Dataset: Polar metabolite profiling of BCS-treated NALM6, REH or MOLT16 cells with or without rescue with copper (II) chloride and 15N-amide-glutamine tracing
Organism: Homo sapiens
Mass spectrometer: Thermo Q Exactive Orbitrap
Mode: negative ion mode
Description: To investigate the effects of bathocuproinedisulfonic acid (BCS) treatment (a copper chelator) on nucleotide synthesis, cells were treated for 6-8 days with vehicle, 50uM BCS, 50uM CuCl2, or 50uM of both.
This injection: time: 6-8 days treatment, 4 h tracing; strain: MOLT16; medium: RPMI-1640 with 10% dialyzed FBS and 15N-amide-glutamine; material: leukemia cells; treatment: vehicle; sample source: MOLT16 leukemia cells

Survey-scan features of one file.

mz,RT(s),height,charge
156.032,507,4.5e5,-
331.029,507,3.8e5,-
232.047,507,2.8e5,-
319.079,507,2.1e5,-
307.067,507,2.1e5,-
290.069,507,2.0e5,-
351.094,507,1.5e5,-
454.084,507,1.5e5,-
321.027,507,1.4e5,-
334.059,509,8.0e5,-
347.043,509,2.3e5,-
99.009,509,2.5e6,-
174.042,509,1.4e6,-
226.013,509,8.3e5,-
230.068,509,6.0e5,-
286.057,509,5.3e5,1
305.016,509,4.7e5,-
347.063,509,2.3e5,-
346.059,509,2.0e5,-
448.076,509,2.0e5,-
273.043,509,1.9e5,-
364.070,509,1.8e5,-
397.043,509,1.7e5,-
494.080,509,1.4e5,-
357.031,509,1.4e5,-
351.038,510,1.5e6,-
288.042,510,1.3e6,1
362.054,510,7.3e5,-
144.968,510,2.7e6,1
323.043,510,1.4e6,1
249.026,510,1.1e6,1
316.068,510,9.5e5,-
145.004,510,9.3e5,-
319.048,510,8.8e5,-
263.042,510,4.1e5,-
214.013,510,3.5e5,-
322.048,510,2.8e5,-
265.057,510,2.5e5,-
379.069,510,2.3e5,-
285.050,510,2.2e5,-
311.052,510,2.2e5,-
375.038,510,2.1e5,-
403.033,510,1.8e5,-
374.054,510,1.8e5,-
459.060,510,1.7e5,-
379.089,510,1.7e5,-
363.074,510,1.6e5,-
394.043,510,1.6e5,-
349.023,510,1.5e5,-
417.048,510,1.5e5,-
465.072,510,1.5e5,-
316.036,512,1.3e6,-
160.026,512,1.2e6,-
235.047,512,8.8e5,-
333.028,512,8.4e5,-
189.005,512,7.1e5,-
344.044,512,5.5e5,1
302.052,512,5.3e5,-
315.017,512,4.9e5,-
193.036,512,3.9e5,-
367.015,512,3.2e5,-
441.016,512,2.6e5,-
461.039,512,2.3e5,-
332.032,512,2.2e5,-
332.063,512,2.1e5,-
249.063,512,1.9e5,-
395.009,512,1.8e5,-
463.055,512,1.7e5,-
331.068,512,1.6e5,-
313.018,513,9.1e5,-
229.977,513,8.2e5,-
404.045,513,3.1e5,-
297.007,513,2.5e5,-
364.042,513,1.7e6,-
214.997,513,1.7e6,-
202.974,513,1.4e6,-
298.026,513,1.3e6,-
218.031,513,8.5e5,-
127.005,513,8.0e5,-
112.990,513,7.0e5,-
375.999,513,6.6e5,1
358.040,513,5.9e5,1
216.994,513,5.7e5,-
86.001,513,5.6e5,-
423.005,513,4.9e5,1
210.984,513,4.7e5,-
304.068,513,3.8e5,-
445.044,513,3.7e5,-
403.061,513,3.6e5,-
394.952,513,3.3e5,-
359.024,513,3.1e5,-
405.068,513,2.7e5,-
244.024,513,2.4e5,-
285.025,513,2.4e5,-
253.047,513,2.2e5,-
422.005,513,2.1e5,-
277.944,513,1.8e5,-
587.996,513,1.8e5,-
313.034,513,1.8e5,-
343.047,513,1.8e5,-
